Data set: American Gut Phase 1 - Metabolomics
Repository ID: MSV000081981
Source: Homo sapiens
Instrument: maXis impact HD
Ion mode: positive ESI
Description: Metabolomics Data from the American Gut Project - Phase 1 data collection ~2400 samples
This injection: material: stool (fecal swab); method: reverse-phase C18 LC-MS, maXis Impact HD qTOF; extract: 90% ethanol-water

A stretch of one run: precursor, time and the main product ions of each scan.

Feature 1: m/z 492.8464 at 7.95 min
311.293 | 100.0
312.299 | 21.8
133.085 | 18.8
89.059 | 16.1
267.272 | 11.3
177.111 | 9.8
492.846 | 7.9
95.095 | 6.0
483.386 | 5.7
232.132 | 5.4
313.310 | 5.4
208.139 | 4.4
87.044 | 4.2
149.073 | 4.2
268.231 | 4.2
377.217 | 4.2
111.120 | 4.1
484.337 | 4.1
243.143 | 4.0
424.799 | 4.0
193.107 | 3.9
123.114 | 3.8

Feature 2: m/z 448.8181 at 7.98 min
311.294 | 100.0
133.087 | 16.2
312.300 | 14.7
183.173 | 12.9
199.120 | 12.3
188.099 | 11.4
87.042 | 10.2
307.170 | 10.2
446.253 | 9.6
267.270 | 9.3
123.114 | 8.1
109.106 | 7.8
399.345 | 7.2
89.056 | 6.9
97.098 | 6.9
333.178 | 6.9
431.323 | 6.9
349.188 | 5.7
360.028 | 5.7
184.181 | 4.8

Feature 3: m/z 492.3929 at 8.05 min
311.294 | 100.0
312.298 | 23.2
311.245 | 4.7
149.064 | 4.6
476.362 | 4.6
431.352 | 4.1
457.318 | 3.2
475.376 | 3.2
437.236 | 3.0
95.082 | 2.8
423.230 | 2.7
490.393 | 2.6
368.800 | 2.5
265.054 | 2.3
314.298 | 2.3
457.355 | 2.3
163.098 | 1.9

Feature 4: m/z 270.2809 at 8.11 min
270.281 | 100.0
123.083 | 6.3
113.137 | 5.7
254.256 | 5.0
83.083 | 4.9
134.108 | 4.2
156.013 | 4.1
85.103 | 3.8
177.164 | 3.3
215.225 | 3.1

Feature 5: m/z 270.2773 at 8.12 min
270.281 | 100.0
97.098 | 8.8
254.246 | 7.9
185.873 | 6.7

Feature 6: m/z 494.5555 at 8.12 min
311.293 | 100.0
312.294 | 53.7
492.552 | 34.7
85.099 | 27.3
433.313 | 27.3
171.141 | 25.3
97.101 | 23.2
396.794 | 22.1
231.079 | 20.0
457.360 | 20.0
476.344 | 20.0

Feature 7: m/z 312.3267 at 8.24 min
312.328 | 100.0
136.066 | 10.4
270.284 | 9.8
280.246 | 6.8
96.083 | 6.4
268.153 | 5.4
308.890 | 4.2
310.319 | 3.2

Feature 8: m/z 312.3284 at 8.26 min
312.327 | 100.0
310.309 | 24.0
93.058 | 9.6
208.109 | 7.0
280.059 | 6.3
279.872 | 6.1
211.166 | 5.6
270.273 | 5.6
113.099 | 5.4
139.114 | 4.9
86.104 | 4.5

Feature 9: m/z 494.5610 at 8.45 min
98.988 | 100.0
492.843 | 55.2
137.008 | 50.7
87.041 | 49.3
116.993 | 49.3
390.204 | 47.8
436.349 | 46.3
133.089 | 43.3
180.876 | 43.3
485.724 | 43.3
291.215 | 37.3
139.996 | 35.8
135.087 | 34.3
226.142 | 34.3
143.108 | 32.8
217.005 | 31.3
297.876 | 31.3
89.057 | 29.8
492.534 | 29.8
387.302 | 28.4
199.851 | 26.9
244.039 | 23.9

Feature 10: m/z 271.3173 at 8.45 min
271.320 | 100.0
85.100 | 32.4
85.065 | 23.7

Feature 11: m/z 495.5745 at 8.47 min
495.571 | 100.0
87.043 | 31.8
493.424 | 22.1
98.993 | 20.8
133.080 | 20.8
493.206 | 17.5
317.176 | 16.9
387.230 | 16.9
493.546 | 16.9
224.166 | 16.2
492.573 | 16.2
226.224 | 15.6
283.170 | 15.6
339.319 | 13.6
450.384 | 12.3
313.211 | 11.0

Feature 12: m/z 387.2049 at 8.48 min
385.149 | 100.0
143.110 | 55.9
339.342 | 50.0
385.247 | 44.1
129.109 | 41.2
283.258 | 36.8
146.938 | 35.3
125.134 | 29.4
385.336 | 29.4
322.318 | 26.5
262.831 | 23.5

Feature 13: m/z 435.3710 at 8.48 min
98.983 | 100.0
433.300 | 36.5
433.266 | 13.9
116.994 | 13.4
281.105 | 12.2
80.976 | 10.4
97.068 | 10.4
315.143 | 9.2
198.015 | 8.4
178.998 | 8.2
176.993 | 7.9
214.012 | 7.9
283.086 | 7.7
284.208 | 7.4
247.015 | 6.9
232.994 | 6.7
180.984 | 6.5
431.361 | 6.0
231.001 | 5.7
267.177 | 5.7
213.005 | 5.0
249.131 | 4.7

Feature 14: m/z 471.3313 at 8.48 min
471.329 | 100.0
461.859 | 13.1
468.548 | 12.6
285.825 | 8.2
121.029 | 7.9
399.405 | 7.9
409.229 | 7.4
162.906 | 7.1
465.881 | 5.8
433.302 | 5.2
469.441 | 4.9

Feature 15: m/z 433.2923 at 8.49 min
98.984 | 100.0
178.999 | 23.3
197.011 | 20.9
232.993 | 13.0
282.109 | 11.1
266.958 | 10.6
394.973 | 9.6
230.003 | 9.1
431.385 | 8.8
248.007 | 8.4
215.003 | 7.6
167.092 | 7.4
210.997 | 7.4
208.915 | 7.1
214.988 | 7.1
135.045 | 6.9
189.911 | 6.9
247.015 | 6.9
414.368 | 6.9
415.230 | 6.9
257.253 | 6.6
215.997 | 6.4

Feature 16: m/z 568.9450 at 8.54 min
115.110 | 100.0
282.279 | 95.1
566.560 | 80.7
173.154 | 74.0
227.195 | 59.6
233.175 | 55.7
565.557 | 51.9
291.213 | 45.2
275.110 | 42.3
175.138 | 41.3
283.263 | 41.3
311.316 | 41.3
289.249 | 40.4
235.166 | 39.4
471.168 | 39.4
97.103 | 37.5
137.134 | 36.5
126.056 | 35.6
242.273 | 34.6
331.728 | 34.6
157.115 | 32.7
170.191 | 32.7

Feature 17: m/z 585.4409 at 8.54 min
585.432 | 100.0
582.404 | 52.5
582.910 | 40.8
582.874 | 32.8
283.258 | 22.9
583.917 | 15.3
559.320 | 12.1
581.895 | 11.8
199.135 | 11.1
215.176 | 10.8
236.163 | 10.8
556.521 | 10.2
455.980 | 9.9
383.778 | 9.6
447.102 | 9.2
152.032 | 8.9
583.400 | 8.9
229.889 | 8.6
414.975 | 8.6
576.882 | 8.0
131.033 | 7.6
227.200 | 7.6

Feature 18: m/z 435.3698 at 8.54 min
98.984 | 100.0
433.304 | 25.1
194.998 | 14.7
433.273 | 14.5
116.996 | 11.9
214.984 | 11.7
232.997 | 11.7
267.088 | 9.6
228.198 | 8.6
213.000 | 8.2
228.998 | 7.0
267.178 | 7.0
198.018 | 6.5
100.991 | 6.1
214.012 | 5.9
197.014 | 5.5
281.094 | 5.5
283.084 | 5.5
199.002 | 5.3
267.935 | 5.1
179.003 | 4.7
282.810 | 4.5

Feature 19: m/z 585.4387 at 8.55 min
582.406 | 100.0
585.434 | 81.2
582.900 | 54.5
583.904 | 21.1
583.417 | 17.5
405.796 | 10.3
223.109 | 10.1
185.117 | 9.6
582.510 | 9.4
583.383 | 9.4
83.086 | 7.8
252.158 | 7.2
264.187 | 7.2
350.233 | 7.2
369.765 | 7.2
205.087 | 7.0
237.166 | 7.0
241.889 | 6.5
333.197 | 6.5
116.115 | 6.3
176.114 | 6.1
183.113 | 6.1

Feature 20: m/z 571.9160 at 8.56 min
569.404 | 100.0
570.401 | 33.5
227.199 | 32.9
174.157 | 31.9
115.113 | 22.9
173.150 | 21.3
81.032 | 15.8
214.156 | 15.5
157.106 | 13.9
289.232 | 13.5
116.079 | 12.3
203.133 | 11.9
88.047 | 11.6
221.136 | 11.6
272.265 | 11.3
475.369 | 11.3
157.152 | 10.6
89.060 | 10.3
275.108 | 10.3
130.074 | 10.0
485.249 | 10.0
303.302 | 9.7

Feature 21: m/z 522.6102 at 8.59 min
190.904 | 100.0
520.417 | 55.2
109.093 | 48.3
271.310 | 44.8
284.812 | 43.7
308.326 | 39.1
299.071 | 37.9
225.042 | 36.8
507.433 | 36.8
257.098 | 35.7
351.216 | 35.7
520.558 | 34.5
495.839 | 28.7
519.842 | 28.7
487.375 | 27.6
507.139 | 26.4
208.808 | 25.3
394.936 | 25.3
187.951 | 23.0
308.847 | 23.0
306.147 | 21.8
405.224 | 21.8

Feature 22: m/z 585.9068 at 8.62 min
227.201 | 100.0
585.913 | 19.5
228.205 | 16.2
582.404 | 8.1
183.176 | 5.9
551.293 | 5.7
177.114 | 5.2
255.240 | 4.6
226.158 | 4.4
583.929 | 4.4
240.889 | 3.8
101.079 | 3.7
559.897 | 3.7
575.062 | 3.7
245.149 | 3.6
266.290 | 3.6
109.100 | 3.5
582.917 | 3.3
89.060 | 3.2
99.114 | 3.2
176.098 | 3.2
345.228 | 3.2

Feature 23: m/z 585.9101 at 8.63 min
227.201 | 100.0
585.912 | 18.3
583.416 | 9.3
582.902 | 7.1
228.204 | 6.0
89.059 | 5.2
583.354 | 4.5
183.176 | 4.2
283.265 | 4.2
227.140 | 3.6
582.801 | 3.5
279.178 | 3.2
358.730 | 3.2
484.331 | 3.2
577.416 | 3.2
199.170 | 3.1
367.742 | 3.0
407.292 | 2.9
393.970 | 2.7
175.135 | 2.6
413.250 | 2.6
227.164 | 2.5

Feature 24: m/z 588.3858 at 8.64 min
588.385 | 100.0
227.199 | 71.0
585.905 | 23.5
586.416 | 13.0
228.204 | 6.9
283.261 | 4.8
233.175 | 4.7
199.169 | 4.3
353.218 | 4.1
290.172 | 3.8
585.424 | 3.6
255.223 | 3.5
311.129 | 3.4
87.047 | 3.2
137.109 | 3.1
377.217 | 3.1
229.219 | 3.0
111.114 | 2.9
585.277 | 2.8
183.178 | 2.7
215.156 | 2.7
366.257 | 2.7

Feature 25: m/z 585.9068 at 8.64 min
227.200 | 100.0
585.912 | 32.7
228.206 | 21.0
255.229 | 7.8
583.430 | 5.7
583.943 | 5.5
583.383 | 5.2
301.198 | 5.1
183.178 | 4.7
283.269 | 4.5
301.265 | 4.4
345.221 | 4.0
235.116 | 3.6
502.387 | 3.6
417.709 | 3.5
175.126 | 3.4
301.700 | 3.4
109.097 | 3.3
333.142 | 3.3
162.905 | 3.2
233.174 | 3.2
327.235 | 3.2

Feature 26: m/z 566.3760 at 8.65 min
566.376 | 100.0
227.200 | 77.4
310.311 | 20.9
228.203 | 18.7
255.233 | 13.8
563.893 | 11.5
359.280 | 8.0
282.277 | 7.8
227.164 | 5.5
564.550 | 5.5
299.304 | 5.1
309.327 | 4.8
315.246 | 4.8
101.095 | 4.6
177.165 | 4.5
265.169 | 4.5
213.114 | 4.1
221.141 | 4.1
325.336 | 4.1
339.198 | 4.1
115.111 | 4.0
173.154 | 4.0

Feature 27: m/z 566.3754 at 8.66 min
566.369 | 100.0
227.199 | 39.4
310.313 | 13.0
228.204 | 8.5
282.280 | 6.6
563.899 | 6.2
564.397 | 4.9
563.381 | 4.2
199.174 | 4.0
183.177 | 3.6
563.455 | 3.3
298.213 | 2.8
377.217 | 2.8
255.235 | 2.6
327.341 | 2.6
168.105 | 2.5
177.116 | 2.5
231.086 | 2.5
259.118 | 2.5
175.134 | 2.4
283.286 | 2.2
359.284 | 2.2

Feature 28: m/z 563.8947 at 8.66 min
227.200 | 100.0
561.329 | 51.3
563.891 | 33.1
562.325 | 24.1
299.305 | 21.3
310.311 | 17.4
228.200 | 17.0
282.286 | 11.6
311.310 | 11.2
242.284 | 11.0
359.288 | 9.3
200.172 | 8.9
255.237 | 8.9
271.216 | 7.9
323.213 | 7.5
361.305 | 7.1
155.107 | 6.7
85.094 | 6.5
279.186 | 6.5
345.231 | 6.5
412.280 | 6.5
281.278 | 6.3

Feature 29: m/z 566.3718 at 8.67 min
566.374 | 100.0
227.201 | 47.6
564.397 | 15.1
199.170 | 9.4
282.281 | 6.2
311.308 | 5.7
563.923 | 5.5
299.300 | 5.3
228.207 | 4.5
310.311 | 3.7
563.891 | 3.7
133.081 | 3.3
183.174 | 3.3
255.233 | 3.2
555.441 | 3.2
95.089 | 3.0
281.298 | 2.8
564.526 | 2.8
212.133 | 2.6
372.254 | 2.4
524.639 | 2.4
560.588 | 2.4

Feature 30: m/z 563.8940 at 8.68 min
227.201 | 100.0
282.278 | 27.5
310.312 | 22.7
561.322 | 17.7
563.888 | 13.9
228.200 | 12.7
255.232 | 6.6
299.300 | 6.6
333.183 | 6.4
283.269 | 5.9
279.205 | 5.4
327.337 | 5.3
150.056 | 5.2
182.072 | 5.2
562.143 | 5.2
301.195 | 5.0
562.320 | 5.0
336.266 | 4.9
310.271 | 4.6
83.087 | 4.4
103.039 | 4.4
145.083 | 4.1

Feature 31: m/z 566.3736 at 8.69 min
566.373 | 100.0
227.200 | 18.9
564.398 | 10.3
563.901 | 9.0
310.312 | 7.0
228.205 | 4.3
282.279 | 4.0
199.171 | 3.2
283.282 | 2.6
487.312 | 2.5
299.310 | 2.4
564.528 | 2.4
157.121 | 2.1
125.139 | 2.0
162.908 | 2.0
311.317 | 2.0
512.458 | 1.9
284.261 | 1.7
229.197 | 1.7
287.686 | 1.7
563.554 | 1.6
109.101 | 1.6

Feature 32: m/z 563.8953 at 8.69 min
227.202 | 100.0
561.325 | 47.1
562.328 | 44.9
228.207 | 40.5
563.897 | 32.6
282.272 | 29.5
327.339 | 25.6
291.191 | 21.6
310.306 | 17.2
544.193 | 17.2
457.452 | 15.4
203.180 | 14.1
283.281 | 13.7
87.048 | 13.2
109.092 | 13.2
222.968 | 12.8
255.213 | 12.8
151.017 | 11.9
301.204 | 11.9
360.293 | 11.9
264.287 | 11.5
556.992 | 11.5

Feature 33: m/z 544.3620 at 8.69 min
544.362 | 100.0
227.201 | 93.4
177.117 | 16.7
117.090 | 16.0
216.172 | 9.7
133.087 | 9.4
191.908 | 8.3
224.054 | 8.3
175.130 | 7.8
227.165 | 7.8
333.187 | 7.8
348.386 | 7.8
351.231 | 7.8
107.069 | 7.1
398.255 | 7.1
183.175 | 6.8
190.907 | 6.8
89.053 | 6.6
199.182 | 6.6
506.097 | 6.4
95.084 | 6.1
315.248 | 5.7

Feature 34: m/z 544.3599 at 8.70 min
544.359 | 100.0
227.201 | 43.8
255.232 | 8.1
228.208 | 6.8
542.384 | 6.5
541.414 | 5.1
87.043 | 4.7
81.072 | 4.5
418.380 | 4.5
183.174 | 3.6
206.867 | 3.6
321.207 | 3.3
380.241 | 3.3
178.107 | 3.2
216.170 | 3.1
541.890 | 3.1
165.162 | 3.0
171.137 | 3.0
185.180 | 3.0
177.115 | 2.9
203.167 | 2.8
130.087 | 2.7

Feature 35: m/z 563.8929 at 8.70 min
227.201 | 100.0
561.326 | 71.5
310.315 | 45.3
562.336 | 26.2
282.276 | 23.4
228.204 | 19.7
183.182 | 16.2
560.387 | 13.1
561.408 | 12.8
464.803 | 12.0
281.297 | 11.1
561.495 | 10.8
117.092 | 10.5
464.306 | 9.7
515.331 | 9.7
385.224 | 8.8
516.340 | 8.8
113.058 | 8.3
323.710 | 8.3
513.736 | 8.3
561.445 | 8.3
283.267 | 8.0

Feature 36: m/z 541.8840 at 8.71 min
227.203 | 100.0
541.882 | 19.8
282.274 | 17.3
147.118 | 13.2
399.399 | 12.9
81.073 | 12.5
333.765 | 12.1
183.096 | 11.8
95.087 | 11.4
142.015 | 11.4
118.075 | 10.7
256.262 | 10.7
228.203 | 10.3
283.282 | 10.3
199.169 | 9.9
213.127 | 9.6
538.546 | 9.6
142.031 | 9.2
183.173 | 9.2
201.053 | 9.2
131.066 | 8.8
182.805 | 8.8

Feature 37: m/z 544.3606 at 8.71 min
544.360 | 100.0
227.200 | 27.7
133.090 | 6.3
171.135 | 3.6
283.263 | 3.3
541.863 | 3.3
109.104 | 2.7
186.098 | 2.5
533.881 | 2.5
542.535 | 2.5
162.115 | 2.3
200.122 | 2.3
233.178 | 2.3
117.088 | 2.2
167.066 | 2.2
465.266 | 2.2
490.447 | 2.1
542.455 | 2.1
231.998 | 1.9
234.190 | 1.9
477.714 | 1.9
215.163 | 1.8

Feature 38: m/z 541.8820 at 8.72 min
227.200 | 100.0
541.883 | 64.7
228.200 | 63.8
283.286 | 49.5
214.147 | 39.0
185.136 | 38.1
227.266 | 34.3
373.121 | 34.3
87.046 | 33.3
479.651 | 33.3
117.090 | 31.4
505.536 | 31.4
117.073 | 30.5
332.209 | 30.5
247.165 | 29.5
133.083 | 28.6
233.176 | 28.6
142.028 | 26.7
174.152 | 26.7
203.125 | 26.7
255.229 | 26.7
539.399 | 26.7

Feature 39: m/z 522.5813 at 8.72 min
227.202 | 100.0
228.203 | 50.3
199.170 | 26.8
233.179 | 26.2
123.112 | 19.7
478.791 | 16.4
190.902 | 15.8
103.020 | 15.3
406.742 | 15.3
360.031 | 13.7
513.381 | 13.7
229.215 | 13.1
208.914 | 12.6
272.231 | 12.6
308.837 | 12.6
507.399 | 12.6
195.174 | 12.0
495.831 | 12.0
516.509 | 12.0
262.854 | 11.5
203.124 | 10.4
271.252 | 10.4

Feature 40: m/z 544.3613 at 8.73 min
544.359 | 100.0
227.198 | 21.5
197.166 | 7.1
228.201 | 6.8
302.214 | 6.8
514.358 | 6.6
219.121 | 6.4
301.701 | 6.4
531.312 | 5.3
542.386 | 4.7
117.093 | 4.6
175.100 | 4.6
113.062 | 4.2
175.134 | 4.2
235.153 | 4.2
400.264 | 3.9
541.416 | 3.9
321.230 | 3.6
344.221 | 3.6
501.074 | 3.6
312.295 | 3.5
387.228 | 3.5

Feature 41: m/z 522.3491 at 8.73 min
522.347 | 100.0
227.199 | 75.0
228.204 | 46.5
190.900 | 27.2
270.324 | 14.7
183.175 | 14.1
290.821 | 11.2
520.495 | 11.2
213.115 | 10.9
346.216 | 10.3
350.290 | 9.6
356.817 | 9.0
147.079 | 8.7
199.169 | 8.7
271.215 | 8.7
299.049 | 8.7
421.248 | 8.7
520.382 | 8.7
323.712 | 8.0
90.975 | 7.7
109.098 | 7.4
161.096 | 7.4

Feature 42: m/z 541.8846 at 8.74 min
227.204 | 100.0
83.087 | 66.1
539.391 | 44.9
255.230 | 42.2
539.539 | 39.5
87.041 | 37.6
301.205 | 37.6
273.192 | 35.8
228.214 | 31.2
183.180 | 28.4
228.170 | 28.4
429.334 | 27.5
454.225 | 25.7
480.012 | 25.7
211.096 | 24.8
257.263 | 23.9
124.046 | 22.9
133.088 | 22.9
421.107 | 22.0
531.385 | 22.0
539.259 | 22.0
175.134 | 21.1

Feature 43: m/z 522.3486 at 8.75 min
522.345 | 100.0
227.200 | 63.3
190.900 | 54.0
228.203 | 17.7
199.166 | 16.1
237.155 | 13.2
374.023 | 13.2
321.782 | 11.9
89.054 | 11.6
519.786 | 11.3
118.087 | 10.6
475.905 | 10.3
520.027 | 10.0
188.906 | 9.3
501.322 | 9.3
208.913 | 9.0
270.318 | 9.0
131.065 | 8.7
356.764 | 8.7
226.050 | 8.4
133.084 | 7.4
149.062 | 7.4

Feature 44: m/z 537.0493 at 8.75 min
282.277 | 100.0
281.289 | 14.9
283.265 | 14.9
227.202 | 14.3
299.312 | 12.2
337.179 | 11.3
534.229 | 11.3
115.081 | 11.0
157.103 | 9.8
255.235 | 9.8
404.834 | 9.8
95.084 | 9.4
493.215 | 9.1
195.061 | 8.8
449.897 | 8.8
477.283 | 8.8
534.570 | 8.8
191.131 | 8.5
262.231 | 8.2
493.742 | 8.2
535.340 | 8.2
291.212 | 7.9

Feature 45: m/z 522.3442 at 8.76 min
522.350 | 100.0
520.588 | 29.8
227.201 | 27.9
268.251 | 15.5
520.474 | 14.7
190.915 | 14.3
431.427 | 12.8
194.910 | 10.6
507.073 | 10.6
290.823 | 10.2
509.405 | 10.2
137.134 | 9.8
167.055 | 9.1
257.090 | 9.1
483.821 | 8.7
520.423 | 8.7
199.152 | 8.3
268.297 | 7.9
270.315 | 7.5
183.179 | 7.2
228.199 | 7.2
283.278 | 6.8

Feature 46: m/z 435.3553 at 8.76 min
98.984 | 100.0
433.305 | 19.2
229.002 | 12.8
267.167 | 6.7
198.989 | 6.5
214.984 | 6.5
116.992 | 6.4
435.361 | 5.4
132.101 | 5.1
189.127 | 4.4
197.016 | 4.4
233.994 | 4.4
268.078 | 4.3
163.966 | 4.1
246.013 | 4.1
99.082 | 4.0
135.081 | 3.8
246.988 | 3.7
149.019 | 3.4
179.004 | 3.4
217.089 | 3.4
232.997 | 3.4

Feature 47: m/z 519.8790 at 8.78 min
495.837 | 100.0
517.361 | 100.0
300.065 | 97.8
166.927 | 95.7
190.906 | 80.4
197.008 | 58.7
290.822 | 58.7
518.332 | 54.3
283.250 | 52.2
377.214 | 52.2
190.873 | 47.8
517.411 | 47.8
230.114 | 45.7
231.926 | 45.7
331.168 | 45.7
517.294 | 43.5
443.258 | 41.3
222.118 | 39.1
517.328 | 37.0

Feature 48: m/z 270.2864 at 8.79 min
85.984 | 100.0
246.801 | 93.5
177.125 | 71.7
233.217 | 67.4
268.266 | 39.1

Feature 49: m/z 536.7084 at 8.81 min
282.279 | 100.0
99.079 | 18.4
197.190 | 15.6
117.091 | 15.0
363.166 | 13.5
299.310 | 12.6
165.087 | 12.0
362.852 | 11.7
186.127 | 10.4
225.050 | 10.4
533.593 | 10.4
120.002 | 9.8
142.023 | 9.8
101.061 | 9.5
227.196 | 9.5
371.110 | 9.5
205.101 | 9.2
281.290 | 9.2
283.296 | 9.2
256.266 | 8.9
255.236 | 8.6
300.234 | 8.6

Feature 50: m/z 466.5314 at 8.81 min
466.532 | 100.0
233.179 | 10.2
181.155 | 9.6
127.071 | 9.4
224.052 | 9.4
423.334 | 8.6
89.059 | 7.8
270.268 | 7.3
299.068 | 6.5
301.066 | 6.5
90.062 | 6.0
286.009 | 6.0
407.325 | 6.0
405.266 | 5.5
223.066 | 5.2
411.258 | 4.9
228.200 | 4.7
421.353 | 4.7
448.390 | 4.7
227.197 | 4.4
239.148 | 4.2
431.281 | 4.2

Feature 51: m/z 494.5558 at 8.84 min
98.984 | 100.0
401.138 | 38.1
373.231 | 36.9
492.521 | 34.5
283.228 | 31.0
87.047 | 29.8
457.756 | 28.6
160.076 | 26.2
183.177 | 26.2
267.179 | 26.2
283.265 | 25.0
435.288 | 25.0
216.179 | 23.8
435.358 | 22.6
492.462 | 20.2
300.970 | 19.1
426.015 | 19.1

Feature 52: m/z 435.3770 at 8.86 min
98.984 | 100.0
116.994 | 14.3
85.101 | 9.1
267.167 | 6.8
196.974 | 6.4
229.003 | 6.3
433.296 | 5.1
211.983 | 4.8
194.997 | 4.6
234.079 | 4.4
247.003 | 4.4
375.378 | 4.4
99.118 | 4.3
181.163 | 3.8
240.983 | 3.8
232.012 | 3.5
268.188 | 3.5
199.007 | 3.4
223.804 | 3.4
351.190 | 3.4
80.948 | 3.2
113.133 | 2.6

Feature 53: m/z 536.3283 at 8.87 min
282.280 | 100.0
283.285 | 20.6
281.293 | 13.0
478.312 | 12.8
175.132 | 12.5
477.288 | 12.2
355.082 | 11.7
310.307 | 10.7
253.059 | 9.1
299.307 | 8.3
159.037 | 7.6
517.121 | 7.6
533.353 | 7.6
365.158 | 7.3
469.255 | 7.0
137.132 | 6.8
168.111 | 6.8
185.214 | 6.5
533.157 | 6.5
345.831 | 6.2
477.325 | 6.2
366.160 | 6.0

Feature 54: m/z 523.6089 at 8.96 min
190.904 | 100.0
521.319 | 43.8
521.519 | 34.3
290.828 | 28.6
226.048 | 27.6
221.137 | 25.7
187.130 | 24.8
227.007 | 24.8
314.010 | 23.8
343.223 | 23.8
403.278 | 22.9
505.086 | 21.9
509.402 | 20.9
521.273 | 20.9
223.059 | 20.0
496.113 | 20.0
520.577 | 17.1
243.873 | 15.2

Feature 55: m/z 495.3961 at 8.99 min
98.985 | 100.0
435.357 | 37.7
158.955 | 16.6
176.059 | 15.5
493.198 | 15.5
376.922 | 14.3
199.164 | 14.0
288.036 | 14.0
493.243 | 12.8
268.166 | 12.5
291.219 | 11.7
457.337 | 11.7
187.040 | 11.3
203.127 | 11.3
242.280 | 11.3
247.240 | 11.3
98.028 | 10.9
299.182 | 10.2
117.000 | 9.4
324.390 | 9.4
478.389 | 9.1
477.408 | 8.7

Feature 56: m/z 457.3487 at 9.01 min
457.343 | 100.0
455.339 | 10.9
194.968 | 10.3
200.172 | 8.9
147.119 | 8.6
171.022 | 8.6
313.270 | 7.2
208.911 | 6.3
291.116 | 6.0
190.900 | 5.7
263.239 | 5.7
300.141 | 5.7
290.827 | 5.5
454.332 | 5.5
231.137 | 5.2
289.973 | 5.2

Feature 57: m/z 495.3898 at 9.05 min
98.984 | 100.0
435.362 | 35.2
457.344 | 29.9
267.172 | 26.1
493.220 | 22.0
114.882 | 17.0
492.551 | 15.9
361.351 | 15.2
188.914 | 13.3
268.814 | 13.3
99.991 | 12.5
250.250 | 11.4
490.284 | 11.4
121.012 | 11.0
87.042 | 10.6
493.546 | 10.2
268.179 | 9.5
436.347 | 9.1
307.111 | 8.7
458.170 | 7.2
283.176 | 6.8
400.393 | 6.8

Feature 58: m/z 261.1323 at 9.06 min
245.135 | 100.0
220.151 | 79.2

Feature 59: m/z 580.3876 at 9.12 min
580.393 | 100.0
255.232 | 40.5
578.421 | 26.5
227.195 | 24.1
117.091 | 23.1
296.269 | 19.8
233.176 | 19.0
87.045 | 13.6
577.902 | 12.9
310.307 | 12.7
101.097 | 12.5
313.198 | 10.6
535.516 | 10.6
256.232 | 9.9
273.193 | 9.9
343.328 | 9.9
439.301 | 9.7
576.188 | 9.5
282.277 | 9.3
204.160 | 9.1
203.129 | 8.8
532.295 | 8.4

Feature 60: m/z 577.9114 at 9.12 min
117.092 | 100.0
577.919 | 91.7
175.133 | 79.8
255.235 | 59.6
575.376 | 50.4
418.306 | 47.7
576.386 | 46.8
123.120 | 43.1
559.476 | 43.1
227.199 | 42.2
186.125 | 37.6
447.319 | 35.8
389.271 | 33.9
282.257 | 32.1
161.132 | 28.4
246.839 | 28.4
389.331 | 28.4
464.297 | 28.4
183.177 | 27.5
329.188 | 27.5
215.143 | 26.6
324.278 | 26.6

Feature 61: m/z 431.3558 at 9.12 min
98.984 | 100.0
431.352 | 37.3
429.278 | 24.4
167.072 | 16.8
247.013 | 9.3
85.103 | 7.2
343.141 | 7.2
356.917 | 7.2
429.332 | 7.2
207.099 | 6.7
428.305 | 6.5
165.058 | 5.9
359.031 | 5.7
173.131 | 5.3
272.160 | 5.3
329.160 | 5.3
205.118 | 5.1
415.255 | 5.1
161.057 | 4.6
190.905 | 4.6
193.083 | 4.6
221.268 | 4.6

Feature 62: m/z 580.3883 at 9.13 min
580.392 | 100.0
87.042 | 20.7
227.200 | 19.3
578.414 | 13.4
117.088 | 11.6
282.275 | 10.7
175.135 | 10.6
577.398 | 9.4
215.146 | 9.2
255.234 | 8.2
577.915 | 8.2
325.309 | 7.1
535.522 | 7.1
280.262 | 7.0
291.213 | 6.5
298.311 | 6.2
256.203 | 5.9
154.995 | 5.6
99.082 | 5.2
225.193 | 5.1
413.992 | 5.1
310.315 | 4.8

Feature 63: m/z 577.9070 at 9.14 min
227.201 | 100.0
575.373 | 63.2
575.399 | 60.0
577.914 | 35.5
87.045 | 32.3
123.118 | 32.3
255.235 | 32.3
310.310 | 32.3
233.169 | 31.6
576.374 | 31.6
191.906 | 27.1
208.119 | 27.1
229.144 | 27.1
325.293 | 27.1
140.077 | 25.8
187.127 | 23.9
296.259 | 23.9
243.303 | 22.6
237.158 | 21.9
311.316 | 21.3
270.715 | 20.6
297.256 | 20.0
